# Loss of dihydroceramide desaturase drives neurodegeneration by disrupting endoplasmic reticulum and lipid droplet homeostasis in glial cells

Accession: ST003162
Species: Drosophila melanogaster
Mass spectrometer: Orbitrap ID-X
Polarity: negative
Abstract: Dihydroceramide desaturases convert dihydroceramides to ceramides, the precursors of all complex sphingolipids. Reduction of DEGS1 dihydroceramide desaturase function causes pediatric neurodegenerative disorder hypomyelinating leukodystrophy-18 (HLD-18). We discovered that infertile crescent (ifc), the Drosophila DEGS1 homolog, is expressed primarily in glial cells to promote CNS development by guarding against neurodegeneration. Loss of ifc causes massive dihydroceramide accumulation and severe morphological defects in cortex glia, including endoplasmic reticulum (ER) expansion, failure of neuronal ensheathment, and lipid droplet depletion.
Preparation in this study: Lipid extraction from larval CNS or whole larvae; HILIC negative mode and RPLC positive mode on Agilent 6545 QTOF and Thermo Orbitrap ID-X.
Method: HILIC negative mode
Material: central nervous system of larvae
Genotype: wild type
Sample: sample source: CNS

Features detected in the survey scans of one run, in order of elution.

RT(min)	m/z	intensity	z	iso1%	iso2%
12.02	521.823	4.5e3	-	-	-
12.02	479.833	4.2e3	-	-	-
12.02	137.035	3.7e3	-	-	-
12.02	86.025	3.5e3	-	-	-
12.02	123.056	3.2e3	-	-	-
12.02	558.798	2.6e3	-	-	-
12.02	94.979	2.5e3	-	-	-
12.02	143.035	2.5e3	-	-	-
12.05	187.955	2.4e4	-	-	-
12.05	190.955	2.1e4	-	-	-
12.05	84.991	2.0e4	-	-	-
12.05	277.925	1.7e4	-	-	-
12.05	293.920	1.5e4	-	-	-
12.05	227.948	1.4e4	-	-	-
12.05	236.931	1.4e4	-	-	-
12.05	824.729	1.3e4	-	-	-
12.05	296.919	1.3e4	-	-	-
12.05	430.849	1.2e4	-	-	-
12.05	359.891	1.1e4	-	-	-
12.05	298.906	1.1e4	-	-	-
12.05	324.885	1.0e4	-	-	-
12.05	237.932	1.0e4	-	-	-
12.05	164.978	9.9e3	-	-	-
12.05	718.764	9.9e3	-	-	-
12.05	401.371	9.1e3	-	-	-
12.05	930.695	7.9e3	-	-	-
12.05	269.959	7.1e3	-	-	-
12.05	203.987	6.8e3	-	-	-
12.05	536.816	6.7e3	-	-	-
12.05	270.943	6.6e3	-	-	-
12.05	348.388	6.3e3	2	62	-
12.05	320.886	6.3e3	-	-	-
12.05	368.383	6.2e3	-	-	-
12.05	114.936	5.9e3	-	-	-
12.05	373.868	5.6e3	-	-	-
12.05	426.850	5.3e3	-	-	-
12.05	402.884	5.3e3	-	-	-
12.05	470.844	5.1e3	-	-	-
12.05	652.792	5.1e3	-	-	-
12.05	211.953	5.0e3	-	-	-
12.05	280.921	4.8e3	-	-	-
12.05	95.980	4.8e3	-	-	-
12.05	468.857	4.7e3	-	-	-
12.05	171.958	4.4e3	-	-	-
12.05	147.961	4.4e3	-	-	-
12.05	81.991	4.4e3	-	-	-
12.05	309.951	4.1e3	-	-	-
12.05	579.812	4.0e3	-	-	-
12.05	168.973	3.8e3	-	-	-
12.05	356.903	3.7e3	-	-	-
12.05	654.791	3.3e3	-	-	-
12.05	652.785	3.1e3	-	-	-
12.05	590.817	3.1e3	-	-	-
12.05	376.907	3.0e3	-	-	-
12.05	246.930	2.9e3	-	-	-
12.05	139.051	2.8e3	-	-	-
12.05	68.089	2.7e3	-	-	-
12.05	242.945	2.2e3	-	-	-
12.05	180.961	2.1e3	-	-	-
12.05	465.858	2.1e3	-	-	-
12.05	140.965	1.9e3	-	-	-
12.08	228.927	2.5e4	-	-	-
12.08	546.828	2.3e4	1	14	-
12.08	256.927	1.7e4	-	-	-
12.08	253.927	1.4e4	-	-	-
12.08	134.047	1.3e4	-	-	-
12.08	314.900	1.1e4	-	-	-
12.08	173.494	1.1e4	-	-	-
12.08	204.971	1.0e4	-	-	-
12.08	484.849	1.0e4	-	-	-
12.08	484.853	9.9e3	-	-	-
12.08	364.878	9.1e3	-	-	-
12.08	430.851	8.6e3	-	-	-
12.08	362.891	8.1e3	-	-	-
12.08	343.897	7.4e3	-	-	-
12.08	125.981	6.6e3	-	-	-
12.08	399.884	6.1e3	-	-	-
12.08	128.980	5.8e3	-	-	-
12.08	340.882	5.8e3	-	-	-
12.08	76.970	5.8e3	-	-	-
12.08	107.934	5.1e3	-	-	-
12.08	228.958	4.7e3	-	-	-
12.08	188.932	4.2e3	-	-	-
12.08	150.960	4.1e3	-	-	-
12.08	272.916	3.9e3	-	-	-
12.08	446.847	3.2e3	-	-	-
12.08	162.982	3.2e3	-	-	-
12.08	620.784	2.6e3	-	-	-
12.08	87.045	2.5e3	-	-	-
12.08	416.899	2.5e3	-	-	-
12.08	94.001	2.3e3	-	-	-
12.08	83.724	2.3e3	-	-	-
12.08	101.988	2.1e3	-	-	-
12.08	302.903	2.1e3	-	-	-
12.08	278.900	2.0e3	-	-	-
12.10	178.933	2.0e4	-	-	-
12.10	355.873	1.8e4	-	-	-
12.10	105.936	1.1e4	-	-	-
12.10	244.901	8.9e3	-	-	-
12.10	96.970	8.1e3	-	-	-
12.10	359.892	6.9e3	-	-	-
12.10	302.891	5.1e3	-	-	-
12.10	840.703	4.5e3	-	-	-
12.10	206.950	4.4e3	-	-	-
12.10	250.940	4.2e3	-	-	-
12.10	116.025	4.2e3	-	-	-
12.10	74.991	4.0e3	-	-	-
12.10	230.947	3.7e3	-	-	-
12.10	99.006	3.4e3	-	-	-
12.10	124.983	3.2e3	-	-	-
12.10	116.934	3.2e3	-	-	-
12.10	131.035	2.2e3	-	-	-
12.10	82.974	1.9e3	-	-	-
12.10	144.954	1.9e3	-	-	-
12.13	116.958	2.1e4	-	-	-
12.13	456.836	2.1e4	-	-	-
12.13	522.809	1.8e4	-	-	-
12.13	408.856	1.4e4	-	-	-
12.13	284.899	1.4e4	-	-	-
12.13	628.772	1.1e4	-	-	-
12.13	375.869	9.2e3	-	-	-
12.13	562.799	8.5e3	-	-	-
12.13	734.738	6.5e3	-	-	-
12.13	125.900	6.4e3	-	-	-
12.13	162.947	6.1e3	-	-	-
12.13	363.860	5.9e3	-	-	-
12.13	500.827	5.6e3	-	-	-
12.13	244.932	4.0e3	-	-	-
12.13	133.041	3.8e3	-	-	-
12.13	120.057	3.8e3	-	-	-
12.13	418.841	3.7e3	-	-	-
12.13	266.914	3.5e3	-	-	-
12.13	100.040	3.4e3	-	-	-
12.13	130.041	3.2e3	-	-	-
12.13	309.894	3.1e3	-	-	-
12.13	293.899	2.8e3	-	-	-
12.13	182.036	2.2e3	-	-	-
12.13	71.014	2.1e3	-	-	-
12.13	84.009	2.0e3	-	-	-
12.13	67.030	1.9e3	-	-	-
12.16	432.817	1.3e4	-	-	-
12.16	288.896	1.2e4	-	-	-
12.16	366.844	1.1e4	-	-	-
12.16	206.911	8.5e3	-	-	-
12.16	310.871	6.3e3	-	-	-
12.16	135.945	4.3e3	-	-	-
12.16	166.936	4.1e3	-	-	-
12.16	180.932	3.7e3	-	-	-
12.16	269.901	3.5e3	-	-	-
12.16	380.852	3.1e3	-	-	-
12.16	200.942	2.7e3	-	-	-
12.16	272.901	2.6e3	-	-	-
12.16	206.929	2.4e3	-	-	-
12.16	434.815	2.2e3	-	-	-
12.19	260.880	2.4e4	-	-	-
12.19	182.928	2.4e4	1	15	41
12.19	326.852	2.1e4	-	-	-
12.19	274.887	8.2e3	-	-	-
12.19	114.936	7.0e3	-	-	-
12.19	163.937	5.4e3	-	-	-
12.19	538.783	5.3e3	-	-	-
12.19	472.810	4.7e3	-	-	-
12.19	132.020	4.6e3	-	-	-
12.19	262.878	3.6e3	-	-	-
12.19	340.859	3.2e3	-	-	-
12.19	328.850	3.1e3	-	-	-
12.19	187.934	2.4e3	-	-	-
12.19	180.952	2.1e3	-	-	-
12.19	203.929	2.1e3	-	-	-
12.19	81.046	2.0e3	-	-	-
12.22	138.940	9.9e3	-	-	-
12.22	72.969	7.7e3	-	-	-
12.22	95.986	6.1e3	-	-	-
12.22	116.035	5.4e3	-	-	-
12.22	140.939	4.3e3	-	-	-
12.22	194.908	4.2e3	-	-	-
12.22	222.885	4.1e3	-	-	-
12.22	342.825	4.1e3	-	-	-
12.22	137.035	3.3e3	-	-	-
12.22	304.870	3.3e3	-	-	-
12.22	644.747	3.1e3	-	-	-
12.22	132.057	2.9e3	-	-	-
12.22	220.884	2.8e3	-	-	-
12.22	105.046	2.4e3	-	-	-
12.22	87.045	2.1e3	-	-	-
12.25	198.905	1.0e4	-	-	-
12.25	448.791	4.3e3	-	-	-
12.25	382.817	3.1e3	-	-	-
12.25	74.968	2.3e3	-	-	-
12.25	141.030	1.8e3	-	-	-
12.29	276.854	3.8e3	-	-	-
12.29	234.895	3.8e3	-	-	-
12.29	154.915	3.1e3	-	-	-
12.32	109.041	4.6e3	-	-	-
12.32	236.861	4.4e3	-	-	-
12.32	136.051	4.0e3	-	-	-
12.32	111.020	3.8e3	-	-	-
12.32	157.123	3.5e3	-	-	-
12.32	87.045	2.4e3	-	-	-
12.32	86.025	2.4e3	-	-	-
